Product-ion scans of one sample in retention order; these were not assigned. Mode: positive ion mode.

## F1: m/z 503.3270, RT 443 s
503.3206 100
467.3118 26
467.8120 21
122.0319 13
501.3545 10
468.3174 10
164.0430 7
159.1175 5
131.0740 5
129.0698 4
500.3858 4
319.1982 3
143.0889 3
201.1003 3

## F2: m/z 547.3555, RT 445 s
547.3490 100
184.0784 8
236.0768 4
117.0933 2
104.1131 2
375.2000 2
86.0996 2
519.3489 2
157.1284 2
545.3779 2
87.0503 2
544.3736 2

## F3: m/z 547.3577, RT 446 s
184.0789 100
236.0761 53
545.3583 29
545.3154 26
491.2865 24

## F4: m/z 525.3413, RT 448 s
525.3353 100
184.0778 13
184.0257 8
496.3380 5
226.0378 3
496.8377 3
145.0903 3
104.1129 3
117.0964 2
331.1703 2
341.3100 2
159.1019 2
117.0598 2

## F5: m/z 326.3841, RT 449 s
326.3805 100
186.2260 18
95.0908 4
184.2076 3
175.1499 2

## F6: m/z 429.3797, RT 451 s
165.0954 100
151.0813 11
121.1071 10
149.1371 10
427.3582 9
166.0972 8
205.1240 8
201.1682 7
373.2300 7
161.1393 6
85.0327 6
135.1195 5
257.2350 5
163.1519 5

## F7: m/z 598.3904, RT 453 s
598.3828 100
175.1364 4
117.0959 3
462.2672 3
337.2555 2
131.0770 2
562.8725 2
562.3743 2
595.2885 2
569.8870 2
126.0256 1
233.1786 1
87.0493 1
103.0432 1

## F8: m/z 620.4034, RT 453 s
620.3959 100
540.0063 11
117.0954 5
477.9882 4
558.0167 4
175.1358 4
591.8901 3
584.3788 3
321.2421 3
413.9777 2
103.0433 2
476.0013 2
591.3950 2
617.3955 2

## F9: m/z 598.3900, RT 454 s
598.3824 100
117.0953 4
175.1374 3
462.2701 3
562.3718 2
569.3803 2
87.0503 2
569.8803 2
337.2539 2
595.2934 1
535.3086 1
103.0417 1
155.0410 1
157.1284 1

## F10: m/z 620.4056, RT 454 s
540.0044 100
165.0938 54
117.0957 41
558.0180 36
477.9923 27
87.0493 23
175.1389 21
321.2411 19
475.9959 19
584.3889 17
393.9744 16
415.9767 14
103.0442 14
389.2550 14

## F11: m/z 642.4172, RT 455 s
642.4095 100
117.0946 4
175.1380 3
214.1459 3
623.3549 2
196.1391 2
108.0897 2
87.0480 2
233.1803 2
613.4062 2
465.3674 2
115.0799 2
565.3203 2
542.2510 2

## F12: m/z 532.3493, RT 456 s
532.3441 100
496.3332 32
496.8365 21
497.3404 9
131.0765 4
530.3527 3
174.0935 3
529.3623 3
175.1404 2

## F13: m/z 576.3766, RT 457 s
576.3689 100
276.0688 3
547.3723 3
103.0432 3
175.1398 2
117.0957 2
87.0472 2
157.1274 1
375.2034 1
491.2738 1
406.2129 1
294.1183 1
433.2499 1
108.0915 1

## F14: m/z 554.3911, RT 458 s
87.0483 100
117.0946 71
175.1381 45
99.0823 40
157.1258 29
115.0758 26
525.3485 21
233.1799 20
131.0737 19

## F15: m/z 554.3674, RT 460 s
525.8517 100
525.3497 97
175.1368 90
526.3579 89
117.0944 89
79.0717 68

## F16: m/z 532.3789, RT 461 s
496.3306 100
117.0939 47
496.8331 46
99.0861 45
87.0498 40
529.3469 34
175.1354 34
115.0788 29

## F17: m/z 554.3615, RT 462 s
554.3552 100
525.3491 6
525.8642 4
133.0901 2
526.3564 2
313.2010 2
389.2179 2
89.0648 2

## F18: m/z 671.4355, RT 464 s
671.4316 100
175.1367 8
117.0964 7
642.4219 3
99.0850 2
233.1769 2
87.0499 2
131.0761 2
157.1237 2
642.9370 2
643.4346 2
348.2988 2
133.0863 1
186.1255 1

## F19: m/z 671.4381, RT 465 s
671.4289 100
348.2902 45
349.2921 10
117.0948 7
175.1359 3
87.0502 3
133.0922 2
642.4247 2
108.0916 2
89.0650 2
233.1748 2
103.0431 1
347.2558 1
447.2977 1

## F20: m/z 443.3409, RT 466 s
443.3369 100
165.0935 17
191.1103 15
95.0910 12
147.1201 9
151.0791 7
206.1307 7
165.0659 6
133.1085 6
145.1058 5

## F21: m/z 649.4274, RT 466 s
87.0491 100
175.1381 84
117.0948 81
233.1797 80
326.3079 66
157.1265 64
99.0856 62
321.2463 58
647.4413 57
137.1104 51
647.3403 47
620.4167 43
103.0438 42
115.0810 27

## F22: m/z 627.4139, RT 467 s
117.0960 100
175.1378 73
233.1793 51
87.0487 50
108.0919 47
103.0444 39
624.0277 38
157.1077 34
361.1830 33
157.1265 29
598.8989 28
535.3119 27
419.2359 25
163.1007 24

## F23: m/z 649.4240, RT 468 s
649.4167 100
175.1370 5
620.4186 3
117.0961 3
647.4508 2
647.4114 2
405.2146 2
389.2550 2
157.1275 2
108.0889 2
87.0477 2
233.1754 2
646.4574 1
471.3817 1

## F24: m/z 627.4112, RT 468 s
627.4034 100
117.0951 3
175.1343 2
598.4008 2
99.0851 2
477.2716 2
361.1883 2
157.1243 2
598.8967 2
535.3075 2
87.0483 1
108.0899 1
103.0446 1
389.2548 1

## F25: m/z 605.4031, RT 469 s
165.0946 100
157.1265 15
87.0483 14
108.0905 13
117.0964 11
431.3896 11
175.1354 11
103.0435 8
433.2444 6
602.3800 6
313.2042 6
576.8965 6
576.3861 6
603.4075 5

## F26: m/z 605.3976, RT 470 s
605.3895 100
165.0945 14
175.1382 2
117.0955 2
431.3899 2
103.0429 2
576.8887 1
602.4093 1
137.1102 1
233.1779 1
576.3813 1
375.2007 1
491.2843 1
433.2426 1

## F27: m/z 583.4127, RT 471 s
117.0927 100
87.0495 64
175.1388 62
554.8685 56
79.0714 54
99.0836 54
157.1245 48
554.3692 48
131.0738 43
108.0901 41
137.1123 36
119.0889 33

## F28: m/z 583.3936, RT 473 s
554.8718 100
554.3842 92
175.1387 91
99.0859 67
157.1241 60
137.1115 38
389.2169 37
87.0487 33
131.0740 31

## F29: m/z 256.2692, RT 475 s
256.2662 100
102.0957 11
88.0784 5
116.1116 4
130.1279 3
172.1754 2
100.0823 2
144.1411 2
200.2023 2

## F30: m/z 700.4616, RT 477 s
117.0959 100
175.1367 84
157.1258 38
184.0764 34
137.1128 33
671.4412 31
103.0422 30
115.0821 30
108.0910 29
99.0850 28
233.1747 27
623.3665 27
698.4600 26
87.0497 21

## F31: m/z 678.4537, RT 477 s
175.1375 100
117.0950 67
108.0905 40
157.1249 36
137.1114 35
675.4562 35
99.0848 35
131.0743 33
87.0502 32
463.2605 24
649.4424 24
521.2950 17
186.1309 17
103.0434 17

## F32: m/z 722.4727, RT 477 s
722.4640 100
175.1350 5
108.0901 4
117.0959 3
233.1754 3
87.0523 3
99.0859 3
693.4544 2
103.0452 2
693.9650 2
157.1278 2
538.5215 2
133.0900 2
667.3972 2

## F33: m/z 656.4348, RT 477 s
117.0952 100
157.1257 43
620.4099 43
175.1372 40
108.0906 37
87.0474 33
233.1774 25
621.4161 23
115.0793 23
291.2234 22
103.0793 21
596.4032 20

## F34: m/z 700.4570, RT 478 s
700.4508 100
117.0953 6
175.1382 5
99.0855 3
233.1777 3
103.0435 3
671.4507 2
108.0914 2
157.1258 2
87.0494 2
671.9554 2
447.2997 2
131.0766 1
333.1524 1

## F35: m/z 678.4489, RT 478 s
117.0947 100
175.1366 57
108.0893 54
87.0505 52
233.1767 45
157.1283 40
99.0834 38
637.3818 27
676.4526 25
649.4366 24
115.0767 24
649.9338 21
521.2929 20
675.4116 19

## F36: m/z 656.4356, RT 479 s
117.0954 100
175.1363 86
108.0916 52
99.0853 48
87.0487 38
596.3913 38
115.0792 32
157.1239 30
103.0425 28
131.0742 28
137.1087 24
627.4243 24
331.2110 22
627.9218 21

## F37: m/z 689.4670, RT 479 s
117.0961 100
175.1375 71
233.1783 44
103.0419 39
681.3990 34
507.2874 34
333.1532 33
391.1964 33
133.0909 33
565.3186 31
87.0490 30
686.4242 27
449.2403 26
685.9317 26

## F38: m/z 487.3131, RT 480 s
197.0843 100
198.0891 15
231.1031 14
151.0822 10
181.0904 9
123.1223 8
109.1031 8
191.0776 7
237.1198 7
219.1003 7
195.1096 7
135.1220 6
235.1012 6
107.0879 6

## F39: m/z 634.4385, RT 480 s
108.0900 100
117.0963 64
157.1260 50
175.1371 46
115.0812 41
99.0845 39
87.0493 33
631.4502 32
605.4049 25
103.0414 21
233.1783 21
389.2546 20
166.1331 19
538.5179 19

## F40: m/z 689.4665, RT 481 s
175.1349 100
117.0940 88
686.4159 74
157.1254 62
391.1953 60
103.0444 51
686.9257 51
656.4240 50
685.9381 48
131.0749 47
623.3622 38
389.2586 38
115.0775 37
687.4293 37

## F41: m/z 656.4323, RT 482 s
656.4233 100
175.1383 4
117.0943 3
108.0897 2
419.2247 2
99.0858 2
233.1743 2
477.2739 2
103.0429 2
157.1075 2
627.9145 1
313.2031 1
627.4171 1
147.0709 1

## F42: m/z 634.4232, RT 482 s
117.0948 100
175.1388 88
433.2415 71
605.4077 61
605.9106 56
115.0792 56
538.5164 53
108.0900 52
87.0487 49
631.4578 43
157.1096 36
157.1252 36
549.3318 36
375.1984 35

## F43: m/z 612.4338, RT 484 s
609.3456 100
157.1273 85
87.0500 83
175.1380 71
108.0887 65
115.0782 62
137.1066 58
583.3963 51
103.0428 50
583.9025 48
184.0765 47
610.3524 43
472.3900 39
117.0961 36

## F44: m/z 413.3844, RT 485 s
149.0993 100
189.1317 41
190.1357 15
150.1050 14
175.1169 9
151.0796 8
191.1119 7
413.3860 7

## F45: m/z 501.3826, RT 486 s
501.3803 100
499.3777 30

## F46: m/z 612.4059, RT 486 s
612.3975 100
583.8959 4
279.2359 4
583.4017 4
609.3408 3
584.4069 2
610.3386 2
117.0955 2
389.2176 2
261.2220 2
109.1049 2
157.1266 1
563.3303 1
87.0495 1

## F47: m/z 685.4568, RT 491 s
117.0958 100
175.1372 87
87.0494 52
108.0921 50
157.1263 49
103.0422 48
233.1802 46
361.1895 27
656.4411 27
535.3090 26
419.2298 25
176.1427 24
137.1099 23
447.3000 21

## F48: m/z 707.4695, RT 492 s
117.0951 100
87.0494 72
115.0800 52
233.1785 49
157.1242 49
108.0883 48
175.1340 47
184.0786 40
637.3704 38
131.0750 31
99.0856 30
81.0358 28
186.1269 25
377.2198 24

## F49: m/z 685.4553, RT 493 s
175.1363 100
117.0957 98
108.0898 78
157.1278 62
103.0418 58
331.2141 58
233.1752 56
99.0851 50
593.3503 49
186.1294 40
477.2660 40
656.9547 38
87.0492 37
656.4392 37

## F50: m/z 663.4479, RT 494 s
117.0942 100
108.0906 96
634.4281 83
103.0430 64
175.1390 61
661.4664 60
233.1778 54
157.1251 53
634.9344 48
87.0487 47
99.0846 38
375.1971 37
115.0780 36
491.2839 34

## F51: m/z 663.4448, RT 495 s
117.0958 100
157.1250 53
634.4307 51
607.3657 40
115.0793 38
660.4431 38
375.2042 36
634.9440 31
433.2412 30
108.0902 30
661.4632 30
103.0424 28
175.1374 28
447.2985 26

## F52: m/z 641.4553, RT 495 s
175.1364 100
108.0886 86
87.0490 69
117.0959 67
581.3840 57
157.1254 51
103.0440 50
115.0820 46
233.1774 44
639.4262 43
137.1102 41
582.0632 40
99.0849 35
612.4151 29

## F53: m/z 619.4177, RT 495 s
583.3965 100
540.0071 93
583.8971 73
558.0138 43
477.9929 30
584.4033 20
117.0933 19
455.9871 17
131.0737 17
415.9742 17
389.2487 15
175.1394 14
541.0134 13
99.0861 13

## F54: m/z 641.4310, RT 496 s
117.0953 100
612.9171 91
612.4133 77
108.0911 60
157.1238 56
175.1373 53
581.3825 51
233.1820 46
613.4131 46
581.7172 43
87.0478 41
99.0854 37
131.0747 33
447.2617 30

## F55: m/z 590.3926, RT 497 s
554.8777 100
554.3762 88
587.0406 37
117.0952 37
587.3739 31
555.3731 24
147.1159 21

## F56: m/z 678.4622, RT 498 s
675.0994 100
675.4380 91
641.9158 55
641.4144 54
675.7690 34
620.0741 33
117.0941 30
642.4203 29
648.4124 22
620.7508 20
131.0750 19
620.3832 18
674.7685 18

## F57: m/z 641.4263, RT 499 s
641.4182 100
582.2495 5
612.9180 4
612.4136 3
117.0952 2
638.3102 2
87.0487 2
393.0904 2
133.0912 1
175.1373 1
526.1918 1
389.2125 1
581.2459 1
639.3088 1

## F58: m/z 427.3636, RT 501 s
165.0950 100
205.1245 17
177.0936 16
149.1004 12
203.1098 12
166.0991 11
191.1105 11
163.1161 9
137.1015 7
231.1411 5
69.0756 5
219.1422 5
175.1164 5
187.1143 4

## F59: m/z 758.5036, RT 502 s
117.0941 100
99.0846 99
175.1372 98
108.0901 95
233.1764 75
157.1264 69
87.0493 49
447.2961 48
157.1067 43
137.1110 39
115.0813 39
291.2181 34
739.4340 32
391.1949 31

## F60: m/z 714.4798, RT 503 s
306.2802 100
175.1365 78
108.0899 67
87.0484 64
117.0963 64
99.0848 42
157.1260 41
535.3090 37
103.0437 33
115.0797 27
233.1715 27
419.2278 24
389.2555 23
709.4350 23

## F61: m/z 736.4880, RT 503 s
736.4780 100
175.1360 4
117.0951 4
157.1245 2
447.2955 2
233.1793 2
103.0428 2
108.0914 2
389.2498 1
409.2680 1
695.4166 1
186.1251 1
707.4778 1
87.0489 1

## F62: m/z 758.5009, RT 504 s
758.4906 100
117.0945 8
175.1393 7
157.1270 4
99.0856 4
389.2569 3
313.2000 3
186.1253 3
447.2906 3
87.0498 3
233.1757 3
729.9901 3
653.4131 3
283.1793 2

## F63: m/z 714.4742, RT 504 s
714.4648 100
117.0955 5
175.1362 4
306.2789 3
157.1251 2
99.0848 2
685.4629 2
419.2224 2
108.0883 2
535.3113 1
115.0829 1
477.2702 1
593.3533 1
186.1258 1

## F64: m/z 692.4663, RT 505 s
117.0945 100
175.1359 89
108.0906 58
115.0779 53
87.0495 52
233.1778 50
389.2537 33
433.2404 31
137.1101 29
491.2825 25
663.4458 23
215.1471 23
371.2413 23
375.1958 22

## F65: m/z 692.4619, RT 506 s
692.4523 100
117.0954 4
108.0905 3
175.1352 2
87.0488 2
663.4517 2
663.9549 2
103.0432 1
375.2002 1
157.1066 1
433.2329 1
157.1257 1
115.0798 1
630.7486 1

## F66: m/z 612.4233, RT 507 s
612.4146 100
609.3431 6
485.3612 4
610.3447 3
506.3086 3
389.2526 3
313.2002 3
117.0949 3
133.0901 3
175.1353 3
563.3766 2
99.0857 2
150.1415 2
166.0922 2

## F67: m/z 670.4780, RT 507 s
117.0946 100
175.1354 83
87.0483 78
157.1260 78
108.0874 68
99.0834 57
505.3457 48
667.4886 44
115.0795 43
668.4897 34
233.1765 30
103.0435 24
641.4363 22

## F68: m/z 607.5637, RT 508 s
369.3544 100
370.3578 34
203.1841 17
257.2288 15
205.1978 13
285.2600 12
163.1527 12
149.1363 11
217.1968 11
189.1660 11
135.1201 10
243.2139 10
109.1059 9
179.1827 8

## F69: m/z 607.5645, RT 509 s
369.3535 100
370.3559 32
189.1668 21
135.1210 19
149.1385 19
243.2162 19
163.1516 16
285.2606 16
257.2314 13
117.0943 12
137.1355 11
150.1411 10
123.1215 10
259.2481 10

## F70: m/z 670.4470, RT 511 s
670.4398 100
117.0942 3
641.4356 3
641.9409 3
610.4155 2
115.0797 2
175.1366 2
642.4437 1
505.3022 1
132.1059 1
447.2662 1
331.2166 1
563.3359 1
621.4345 1

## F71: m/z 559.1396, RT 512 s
559.1316 100
557.3648 43
357.0703 22
223.0662 16
301.0615 11
300.0641 10
287.0114 9
225.0582 9
226.0468 8
224.0670 8
356.0688 7
358.0691 6
285.0077 6
299.0638 6

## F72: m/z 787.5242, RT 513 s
787.5148 100
117.0962 6
175.1355 6
157.1274 4
233.1789 3
186.1276 3
99.0862 3
115.0808 3
108.0892 2
447.2970 2
505.3366 2
157.1069 2
739.4405 2
389.2542 2

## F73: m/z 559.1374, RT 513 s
557.3665 100
559.1340 78
357.0714 16
301.0650 16
223.0679 15
287.0061 13
117.0963 12
225.0626 12
224.0693 12
299.0616 11
227.0446 9
451.2529 9
285.0132 9
356.0816 8

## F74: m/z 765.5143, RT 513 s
175.1378 100
233.1765 87
117.0962 85
108.0912 81
87.0483 54
157.1271 51
103.0436 45
137.1121 44
99.0855 42
447.2957 41
389.2527 37
579.3375 34
131.0755 31
463.2579 31

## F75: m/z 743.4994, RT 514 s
175.1381 100
117.0959 86
108.0918 80
157.1268 69
233.1789 53
87.0494 52
103.0435 47
99.0859 39
593.3544 32
115.0797 31
389.2522 31
505.3339 31
419.2283 27
709.4304 27

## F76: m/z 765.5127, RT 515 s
175.1373 100
117.0968 84
157.1084 55
157.1268 43
108.0920 28
313.2050 28
186.1339 26
505.3372 25
725.4738 22
389.2507 22
521.2919 21
115.0804 21
131.0726 20
763.4741 20

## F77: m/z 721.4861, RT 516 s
117.0947 100
175.1364 73
157.1268 58
108.0911 58
233.1783 41
137.1086 35
115.0782 33
186.1265 32
99.0838 25
103.0430 23
389.2494 22
607.3647 22
718.4598 22
87.0496 22

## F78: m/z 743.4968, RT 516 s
743.4869 100
117.0949 6
175.1371 3
157.1246 2
108.0891 2
137.1071 2
133.0927 2
115.0787 2
389.2509 1
714.4840 1
447.2954 1
99.0852 1
103.0442 1
215.1491 1

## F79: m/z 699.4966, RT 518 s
117.0964 100
697.4155 91
175.1377 90
157.1266 58
115.0801 45
87.0485 43
697.0765 37
108.0918 36
137.1122 33
389.2491 32
639.7571 29
679.4290 27
644.1051 26
133.0936 23

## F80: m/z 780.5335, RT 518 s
780.5220 100
186.1284 7
117.0963 6
175.1351 5
157.1273 5
233.1760 3
777.4959 3
157.1060 3
108.0908 3
131.0760 3
133.0899 3
115.0816 3
447.2946 3
621.4200 2

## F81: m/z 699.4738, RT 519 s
117.0944 100
697.4108 86
697.0865 65
99.0854 62
87.0495 55
175.1366 49
115.0799 48
697.7500 48
447.2991 43
133.0879 42
670.9722 41
108.0917 40
639.4269 39
233.1785 35

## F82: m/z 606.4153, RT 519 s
117.0947 100
447.2975 57
505.3456 48
87.0472 47
389.2556 47
175.1349 46
603.4040 42
551.3633 41
99.0846 40
144.0791 39
89.0660 37
371.2399 36
539.2957 35
133.0911 32

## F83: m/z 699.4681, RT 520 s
699.4612 100
117.0946 4
670.4553 3
117.0580 2
697.7481 2
697.0934 2
670.9590 2
697.4235 2
447.2976 2
175.1374 1
157.1082 1
133.0893 1
108.0909 1
87.0501 1

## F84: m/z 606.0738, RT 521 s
604.3884 100
603.3816 84
481.2697 60
133.0904 58
175.1381 56
389.2546 49
117.0952 48
505.3331 47
115.0803 45
87.0492 43
371.2402 37
563.3787 36
157.1290 35
103.0404 30

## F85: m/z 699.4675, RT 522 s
699.4605 100
670.4615 4
175.1369 3
117.0959 2
697.4234 2
447.2935 2
670.9648 2
117.0595 2
593.3929 2
186.1330 1
505.2992 1
389.2472 1
621.3860 1
697.0895 1

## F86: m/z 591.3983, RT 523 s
117.0950 100
175.1390 62
389.2485 59
589.3906 51
447.2970 48
233.1754 41
157.1249 40
505.3392 40
503.3297 36
495.2804 32
588.3634 31
115.0811 27
349.1846 25
393.2063 25

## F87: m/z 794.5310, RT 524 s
794.5210 100
117.0954 5
175.1367 4
791.5079 4
157.1266 3
233.1779 3
108.0904 3
389.2524 2
137.1127 2
792.1838 2
791.8490 2
695.4330 2
463.2555 2
579.3422 2

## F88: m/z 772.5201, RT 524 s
175.1383 100
117.0949 96
108.0900 83
157.1265 70
87.0498 58
115.0792 50
233.1790 42
103.0440 40
99.0838 40
157.1107 32
133.0903 29
447.2925 29
186.1260 25
767.4709 25

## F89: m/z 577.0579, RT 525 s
389.2512 100
117.0951 92
575.3805 82
418.2571 80
175.1374 78
99.0835 74
575.4111 70
509.2939 61
574.3778 59
349.1893 57
176.1421 53

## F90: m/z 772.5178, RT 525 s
772.5082 100
117.0948 6
175.1346 3
108.0903 3
157.1257 2
767.4783 2
233.1785 2
87.0484 2
115.0794 2
103.0455 2
137.1122 1
447.2915 1
157.1103 1
743.5065 1

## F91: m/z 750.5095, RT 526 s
747.8186 100
747.4862 78
748.1489 76
117.0955 50
748.4899 44
175.1366 36
108.0894 27
157.1262 25
233.1785 24
137.1108 22
87.0485 18
103.0438 15
115.0791 12
99.0859 12

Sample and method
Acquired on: impact
Study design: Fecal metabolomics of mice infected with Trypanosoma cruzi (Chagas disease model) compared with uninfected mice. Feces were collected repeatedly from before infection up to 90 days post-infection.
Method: LC-MS C18 positive ESI, maXis Impact
Run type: pooled QC
